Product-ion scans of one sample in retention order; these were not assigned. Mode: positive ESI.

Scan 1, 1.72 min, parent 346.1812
++++ 60-100% | 244.1297
+++ 25-60% | 106.0500, 229.1201, 249.0698
++ 5-25% | 95.0586, 122.0724, 127.0868, 129.1012, 130.0499, 130.0844, 133.0608, 134.0447, 147.0640, 147.0766, 147.1133, 169.1349, 173.1306, 199.1825, 201.1227, 211.1053, 216.1338, 217.1364, 227.1053, 227.1812, 228.1111, 229.1575, 231.1041, 233.1051, 235.1058, 244.1635, 247.1185, 266.1606, 278.1335, 330.1616, 335.1471, 344.1877

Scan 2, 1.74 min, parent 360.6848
++++ 60-100% | 116.0673, 360.6868
+++ 25-60% | 110.0696, 227.1708
++ 5-25% | 86.0991, 129.1036, 144.8683, 147.0721, 148.0568, 156.0736, 166.0672, 176.1150, 181.0570, 189.1255, 197.1291, 199.0629, 199.1745, 201.1207, 209.0568, 223.1518, 226.1062, 228.1737, 229.1178, 232.0918, 234.1360, 235.1209, 240.1273, 242.0799, 244.1226, 245.0976, 247.1259, 251.1487, 253.1303, 254.1250, 304.1384, 343.1337

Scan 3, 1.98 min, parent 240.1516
++++ 60-100% | 110.0720, 156.0753, 235.1177
+++ 25-60% | 86.0988, 116.0684, 166.0630, 199.1800, 234.1201
++ 5-25% | 83.0592, 87.1017, 97.0574, 99.0664, 111.0711, 118.0861, 136.0993, 145.0807, 147.0666, 157.0855, 174.1350, 178.1206, 181.0977, 187.1506, 193.0973, 201.0801, 207.1219, 209.1420, 214.0521, 214.1093, 222.0826, 223.1115, 223.1502, 224.1560, 225.1352, 227.1633

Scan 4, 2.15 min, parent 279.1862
++++ 60-100% | 116.0705
++ 5-25% | 129.1029, 212.1402, 230.1489, 231.0975, 256.1656
+ 0-5% | 117.0789

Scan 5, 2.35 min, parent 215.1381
++++ 60-100% | 215.1357
++ 5-25% | 147.1107, 164.0458, 169.0754, 197.1298

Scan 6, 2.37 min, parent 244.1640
++++ 60-100% | 132.1030, 197.1249
+++ 25-60% | 141.0672
++ 5-25% | 84.0417, 85.0656, 86.0967, 120.0837, 130.0245, 130.0409, 133.1049, 142.0641, 164.0752, 183.1502, 197.0671, 198.0985, 199.0974, 212.1448, 215.1224, 218.1368, 228.0920

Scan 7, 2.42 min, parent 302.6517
++++ 60-100% | 116.0710
+++ 25-60% | 227.1028, 261.1209
++ 5-25% | 102.0570, 117.0728, 136.0769, 143.1164, 159.0923, 169.1329, 171.1100, 197.1248, 233.1312, 283.1051, 285.1207, 293.1205
+ 0-5% | 138.0786, 181.0985, 199.1266, 257.1526

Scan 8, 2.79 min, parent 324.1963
++++ 60-100% | 116.0710
+++ 25-60% | 209.1021, 322.1856
++ 5-25% | 106.0502, 117.0730, 120.0805, 166.0633, 181.1073, 185.1635, 192.0768, 244.1258, 261.1385
+ 0-5% | 171.1457, 233.1358, 322.1469

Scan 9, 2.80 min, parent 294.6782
++++ 60-100% | 116.0710, 235.1546, 263.1487
++ 5-25% | 86.0936, 95.0629, 117.0733, 122.0673, 183.1501, 236.1615, 264.1494
+ 0-5% | 116.0422, 118.0839, 211.1422

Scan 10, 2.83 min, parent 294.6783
++++ 60-100% | 116.0710, 263.1512
++ 5-25% | 95.0581, 122.0716, 178.1309, 183.1338, 235.1526, 236.1621, 237.1485, 264.1514
+ 0-5% | 87.1048, 197.1253, 211.1423

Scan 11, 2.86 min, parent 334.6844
++++ 60-100% | 201.1230
+++ 25-60% | 212.1024, 229.1176, 229.1551
++ 5-25% | 86.0970, 167.0808, 184.1059, 195.0777, 202.1250, 213.1079, 230.1600, 309.1462
+ 0-5% | 156.1013, 183.1494

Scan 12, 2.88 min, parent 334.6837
++++ 60-100% | 201.1214
+++ 25-60% | 212.1048, 229.1541
++ 5-25% | 86.0947, 132.0976, 167.0811, 183.1506, 184.1076, 199.1801, 202.0751, 202.1223, 229.1131, 261.1606, 326.1665
+ 0-5% | 130.0325, 130.0526, 133.0549, 167.0616, 174.1233, 183.1145, 196.0629, 230.1546, 241.1057, 244.1340, 281.1250, 309.1086, 331.1855

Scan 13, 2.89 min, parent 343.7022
++++ 60-100% | 229.1541
++ 5-25% | 116.0709, 120.0808, 169.1096, 197.1062, 214.1291, 215.1322, 230.1139, 230.1571
+ 0-5% | 217.1384, 311.1757

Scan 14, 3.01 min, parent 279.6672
++++ 60-100% | 120.0810, 166.0847, 199.1448
+++ 25-60% | 171.1499
++ 5-25% | 93.0696, 103.0575, 121.0811, 126.0581, 144.0810, 167.0927, 167.1188, 169.1318, 172.1505, 180.0994, 182.1152, 195.1101, 197.1314, 200.1355, 263.1388
+ 0-5% | 86.0971, 252.2136

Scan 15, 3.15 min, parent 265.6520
++++ 60-100% | 127.0877, 155.0800
+++ 25-60% | 86.0984, 120.0795, 132.1002, 245.1241, 256.1342
++ 5-25% | 83.0865, 87.1011, 115.0895, 118.0647, 120.0574, 126.9144, 132.0831, 138.0817, 156.0417, 156.0837, 158.0889, 172.0879, 183.1406, 186.1093, 199.1227, 204.1002, 209.1097, 217.1291, 229.1570, 243.1521, 247.1177, 247.1714, 252.1338, 257.1516, 261.1599

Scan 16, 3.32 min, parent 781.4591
++++ 60-100% | 229.1546
+++ 25-60% | 215.1401, 217.1299
++ 5-25% | 166.0882, 167.0804, 183.1518, 203.0914, 204.1066, 213.1276, 226.1200, 230.1077, 245.1164, 245.1821, 251.1597, 263.1196, 275.1438, 296.1545, 326.1722, 326.2070, 340.1584, 342.1830, 343.1917, 346.1388, 365.2207, 440.2520, 470.1928, 500.2122, 507.2735, 513.2809, 530.3003, 577.3590, 583.3163, 619.3120, 693.9933, 766.4470, 778.4052

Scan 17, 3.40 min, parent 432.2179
++++ 60-100% | 120.0803
+++ 25-60% | 223.1081
++ 5-25% | 116.0711, 121.0806, 159.0907, 181.0930, 223.1561, 224.1108, 227.1021, 229.1516, 244.1244, 245.1241, 263.1363, 272.1750, 298.1615, 300.1706, 316.1703, 326.1714
+ 0-5% | 170.0551, 187.0837, 225.1170, 301.1797

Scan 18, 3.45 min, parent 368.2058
++++ 60-100% | 116.0706
+++ 25-60% | 217.1320, 229.1543
++ 5-25% | 116.0425, 120.0807, 121.0851, 136.0746, 152.0833, 185.1618, 211.1409, 213.1608, 218.1319, 227.1038, 233.1253, 239.1696, 243.1493, 245.1273, 261.1267, 265.1577, 269.1880, 293.1590, 315.2032, 331.1970, 358.2082
+ 0-5% | 117.0702, 119.0460, 180.0754, 217.0705, 263.1366, 269.1591, 302.1325

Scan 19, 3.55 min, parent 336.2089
++++ 60-100% | 120.0799
+++ 25-60% | 132.1032, 171.1489, 199.1393
++ 5-25% | 86.0966, 93.0735, 121.0815, 126.0527, 133.0945, 167.1164, 172.1557, 180.1249, 182.1208, 190.0850, 195.1116, 197.1266, 198.1415, 200.1489, 217.1304, 218.1250, 233.1099, 245.1246, 279.1678, 314.1847
+ 0-5% | 86.0703, 98.0636, 130.0704, 134.1119, 212.1201, 297.1098, 332.1588

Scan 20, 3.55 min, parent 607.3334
++++ 60-100% | 230.1127
++ 5-25% | 116.0722, 136.0782, 183.1467, 185.1647, 197.1288, 211.1364, 213.0883, 213.1585, 215.1391, 217.1266, 227.1075, 229.1534, 230.1566, 231.1156, 233.1272, 244.1305, 245.1258, 252.1172, 268.1632, 282.1485, 331.2032, 337.1957, 337.2252, 360.1923, 365.2161, 376.2261, 594.3321, 595.3252, 604.2851
+ 0-5% | 231.0771, 326.1500, 363.1582, 365.1407, 408.1788, 440.2547

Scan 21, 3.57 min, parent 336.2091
++++ 60-100% | 120.0815, 132.1025
+++ 25-60% | 171.1496, 199.1428, 217.1322
++ 5-25% | 86.0964, 121.0835, 126.0546, 133.0988, 167.1200, 177.1013, 183.0707, 195.1116, 197.1321, 201.1247, 212.1363, 217.0995, 218.1300, 226.1152, 245.1338, 266.1800, 268.1885, 279.1648, 280.1815, 291.1372, 292.1407, 294.1760, 296.1995, 297.2004, 314.1834
+ 0-5% | 98.0611, 183.1500, 189.0810, 199.1010, 200.1493, 322.1707

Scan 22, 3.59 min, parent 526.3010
++++ 60-100% | 526.2993
+++ 25-60% | 215.1388, 229.1563, 395.2277
++ 5-25% | 116.0688, 158.0854, 169.1319, 171.0484, 171.0940, 172.0901, 181.0936, 183.1465, 184.0951, 187.1069, 211.1346, 213.0828, 216.1375, 227.1560, 229.0830, 235.1374, 239.1527, 244.1252, 245.1296, 255.1541, 263.1474, 268.1411, 282.1591, 285.1830, 295.1472, 302.1627, 312.1742, 314.1257, 326.2008, 396.2350, 413.2164, 524.2954

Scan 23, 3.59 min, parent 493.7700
++++ 60-100% | 116.0712
+++ 25-60% | 217.1351, 229.1560, 263.1399
++ 5-25% | 132.1078, 136.0781, 171.1481, 173.1258, 183.1539, 197.1299, 199.1369, 213.1214, 216.1394, 230.1564, 231.1470, 233.1281, 235.1433, 240.1666, 244.1351, 245.1326, 246.1341, 252.1290, 261.1284, 284.1183, 310.1514, 323.1618, 326.1880, 337.2205, 338.2217, 356.1239, 365.2162, 383.2270, 399.2058, 451.2539, 480.2689, 491.2188

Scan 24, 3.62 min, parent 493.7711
++++ 60-100% | 116.0702
+++ 25-60% | 229.1557
++ 5-25% | 88.1030, 117.0753, 121.0801, 126.0468, 132.1096, 136.0790, 148.0636, 155.0740, 183.0823, 183.1409, 185.0868, 195.1074, 197.1313, 213.0856, 215.1306, 235.1414, 245.0923, 252.1360, 258.1139, 263.0835, 263.1386, 274.1562, 323.1485, 337.2313, 341.1795, 360.1562, 365.2167, 378.1739, 393.1638, 399.1971, 400.2055, 408.1918, 491.2268, 491.2734

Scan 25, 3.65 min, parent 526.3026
++++ 60-100% | 229.1553
+++ 25-60% | 116.0697, 183.1485, 199.1061, 215.1399, 217.1248, 230.1559, 233.1689, 244.1309, 263.1297, 264.1400, 265.1539, 283.1035, 327.2132, 524.3257
++ 5-25% | 166.0440, 181.1016, 184.0968, 201.1261, 216.1351, 230.1027, 245.1089, 266.1642, 279.1682, 282.1221, 286.1747, 296.2008, 303.1526, 312.1913, 360.2307, 396.2293, 407.2000, 408.1614, 409.2406, 465.1897, 493.2524

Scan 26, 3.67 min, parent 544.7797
++++ 60-100% | 116.0705, 229.1563
+++ 25-60% | 211.1045, 233.1321, 454.1906
++ 5-25% | 132.1018, 183.1449, 200.1378, 211.1380, 212.1084, 230.1094, 230.1572, 233.0983, 236.1266, 243.1039, 244.0990, 244.1229, 245.1195, 247.1397, 251.1123, 279.1377, 325.1468, 326.1418, 326.1972, 341.1693, 341.2132, 343.1678, 374.2093, 376.1835, 383.2292, 415.2093, 429.2038, 436.1713, 453.2148, 455.2084, 485.2942

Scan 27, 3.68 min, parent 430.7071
++++ 60-100% | 148.0618, 229.1515, 247.1270
+++ 25-60% | 116.0682, 120.0674, 132.1002, 183.0791, 185.0869, 199.1026, 209.0925, 210.0453, 211.1425, 219.1335, 221.0911, 229.1238, 230.1538, 236.1365, 244.1633, 249.1176, 254.1480, 282.1387, 292.1271, 299.1619, 300.1706, 318.1367, 325.1622, 340.1325, 342.1750, 358.1266, 365.1777, 407.2644
++ 5-25% | 167.0602, 225.1036, 274.1553, 315.1492, 332.1994

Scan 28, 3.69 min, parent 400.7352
++++ 60-100% | 116.0733
+++ 25-60% | 117.0733, 175.1071, 229.1532, 362.1727
++ 5-25% | 85.0781, 91.8666, 105.0342, 116.0509, 118.0847, 127.0291, 138.0660, 158.0812, 166.0619, 170.0501, 187.1060, 190.1396, 198.1700, 206.1278, 213.1200, 214.0685, 220.0947, 245.1021, 251.1559, 252.1623, 260.0947, 288.1895, 298.0848, 324.2209, 330.1572, 334.1829, 342.1537, 350.1805, 357.1847, 372.2003, 399.2022

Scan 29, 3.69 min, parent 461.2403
++++ 60-100% | 229.1536
+++ 25-60% | 120.0795
++ 5-25% | 148.0598, 152.0402, 155.0748, 157.0998, 166.1013, 167.0719, 199.1499, 210.1579, 211.1445, 212.1001, 213.1103, 217.1255, 219.0607, 223.1160, 229.0714, 230.1095, 230.1385, 230.1584, 231.1642, 231.1882, 260.0859, 263.1502, 264.1086, 283.0712, 284.1278, 316.1077, 326.2115, 344.1315, 360.1930, 364.1698, 410.2156, 417.2111, 423.3118, 461.2404

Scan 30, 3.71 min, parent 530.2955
++++ 60-100% | 229.1540
+++ 25-60% | 215.1387, 530.2924
++ 5-25% | 116.0752, 117.0739, 133.0858, 137.0775, 167.1198, 169.1338, 171.1521, 186.0504, 211.1454, 217.1342, 224.0837, 226.1052, 227.1405, 230.1190, 230.1543, 245.0935, 245.1276, 250.1042, 252.1360, 257.8036, 263.1277, 276.1890, 283.1160, 288.1652, 297.2129, 302.1576, 306.2048, 310.1650, 323.1437, 347.1336, 409.2354, 476.2953, 528.3109

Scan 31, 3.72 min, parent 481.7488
++++ 60-100% | 120.0819, 360.1924
+++ 25-60% | 116.0654, 169.1351, 171.1136, 197.1268, 229.1505, 244.1335, 245.1120, 296.1987, 310.1342, 326.2092, 409.2157
++ 5-25% | 103.0509, 132.0984, 140.0703, 169.0996, 185.0744, 195.1122, 202.0797, 213.0799, 213.1564, 217.1345, 227.1046, 243.1363, 253.1433, 263.1371, 299.1608, 352.1634, 361.1852, 377.7344, 395.2631, 415.2661, 444.2083, 459.2611, 479.2368

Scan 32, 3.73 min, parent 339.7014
++++ 60-100% | 116.0712, 212.1169
++ 5-25% | 117.0746, 185.1093, 195.0922, 213.1212, 325.1973
+ 0-5% | 186.1115, 223.0904, 281.1778

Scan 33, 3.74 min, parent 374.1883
++++ 60-100% | 116.0696, 233.1240
++ 5-25% | 91.0549, 117.0668, 119.0839, 120.0866, 122.0836, 132.0772, 136.0802, 168.1386, 183.1254, 183.1513, 186.1128, 188.1105, 210.1233, 216.1176, 217.1286, 231.1071, 231.1357, 232.1635, 232.1859, 258.1379, 259.1023, 261.0817, 261.1090, 261.1349, 263.1489, 267.0962, 279.1440, 307.1382, 326.2141, 327.2052, 335.1854, 357.1236, 360.1717, 372.1993

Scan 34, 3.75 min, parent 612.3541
++++ 60-100% | 199.1428, 298.2122, 344.1818
+++ 25-60% | 583.3238
++ 5-25% | 118.0865, 120.0796, 167.1176, 171.1485, 197.1280, 199.1087, 217.1309, 227.1014, 228.1026, 229.1159, 229.1523, 230.1162, 245.1199, 247.1292, 299.2129, 326.1716, 342.1768, 343.1864, 344.1210, 345.1811, 358.2159, 427.2679, 428.2785, 454.2298, 455.2608, 472.2400, 472.2835, 486.2679, 555.3386, 583.2723, 584.3220, 585.3239

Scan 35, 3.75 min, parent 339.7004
++++ 60-100% | 116.0708, 212.1154
+++ 25-60% | 185.1086, 325.2003
++ 5-25% | 107.0610, 117.0722, 188.1452, 195.0879, 213.1202, 223.0811, 224.0618, 225.0922, 238.0994, 240.1160, 244.1400, 273.1690, 280.1881, 282.1946, 325.1519, 327.2112
+ 0-5% | 86.0685, 86.0873, 117.0510, 118.0786, 197.1174, 198.1144, 211.9651, 229.1597, 240.0466, 266.1444, 281.1914, 293.1217, 294.1046, 324.2184, 326.1402, 326.2141

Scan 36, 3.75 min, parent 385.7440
++++ 60-100% | 86.0978, 120.0832, 132.1027, 199.1422
+++ 25-60% | 171.1437, 197.1221, 215.1379, 342.1841
++ 5-25% | 87.1030, 139.1164, 168.1177, 169.1335, 173.1251, 174.1280, 195.1218, 200.1422, 212.0982, 212.1388, 213.1379, 217.1292, 229.1573, 230.1238, 245.1310, 255.1785, 267.1230, 279.1715, 280.2083, 294.1773, 296.1932, 298.2094, 314.1907, 332.1953, 339.2343, 344.1966, 348.1047, 365.2462

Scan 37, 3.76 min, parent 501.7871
++++ 60-100% | 229.1527
+++ 25-60% | 213.1615
++ 5-25% | 106.0368, 116.0714, 117.0760, 120.0783, 136.0779, 181.0674, 183.0355, 183.1521, 185.1288, 185.1646, 200.1179, 211.1375, 225.0858, 227.1043, 227.1776, 230.1099, 230.1545, 232.0959, 233.1265, 243.1294, 244.1325, 245.1282, 245.1893, 268.1633, 274.1475, 279.1697, 286.1751, 306.0335, 306.2198, 383.1836, 383.2335, 447.2207, 461.2828, 462.2917

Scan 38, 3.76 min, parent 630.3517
++++ 60-100% | 229.1538
+++ 25-60% | 230.1569
++ 5-25% | 116.0699, 169.1331, 183.1516, 184.1539, 185.1700, 187.1054, 196.0872, 197.1280, 211.1382, 214.1571, 217.1256, 226.0811, 226.1186, 230.1126, 244.1271, 245.1108, 251.1467, 275.1108, 276.1136, 303.1018, 326.2049, 344.1500, 360.1787, 374.2000, 400.1668, 415.2237, 427.2520, 461.2986, 508.2299, 513.2410, 514.2437, 607.3214, 628.2753, 628.3179

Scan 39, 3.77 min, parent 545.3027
++++ 60-100% | 173.1286, 201.1242, 229.1523, 300.1897, 383.2262
+++ 25-60% | 463.2519
++ 5-25% | 116.0705, 155.0851, 174.1273, 183.1522, 202.1290, 203.1236, 211.1060, 215.1415, 217.1334, 227.1740, 230.1608, 235.1410, 245.1313, 261.1184, 263.1352, 286.1743, 301.1932, 302.1949, 325.1532, 326.1992, 327.2121, 344.1846, 360.1884, 365.2155, 384.2300, 385.2382, 399.2016, 435.2625, 464.2596, 530.3009

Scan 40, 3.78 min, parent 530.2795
++++ 60-100% | 229.1533
+++ 25-60% | 169.1305, 185.1075, 244.1287, 292.1253
++ 5-25% | 116.0730, 120.0793, 147.0775, 155.0805, 168.0661, 170.1317, 171.1110, 184.1066, 197.1231, 214.1203, 227.0966, 230.1427, 237.0570, 245.1160, 261.1177, 283.1423, 285.1468, 294.1553, 300.0872, 302.1503, 312.1620, 348.0837, 356.1219, 360.1738, 376.2280, 387.6753, 397.1689, 409.2119, 420.1871, 451.2040, 469.2356

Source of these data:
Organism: Staphylococcus warneri
MS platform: maXis
Preparation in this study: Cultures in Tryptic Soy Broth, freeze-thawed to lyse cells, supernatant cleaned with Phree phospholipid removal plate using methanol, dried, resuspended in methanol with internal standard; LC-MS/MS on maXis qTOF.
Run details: extract: methanol; setting: healthy human skin isolate; material: bacterial culture supernatant extract; medium: Tryptic Soy Broth
Dataset: Staphylococcus healthy skin isolates
MassIVE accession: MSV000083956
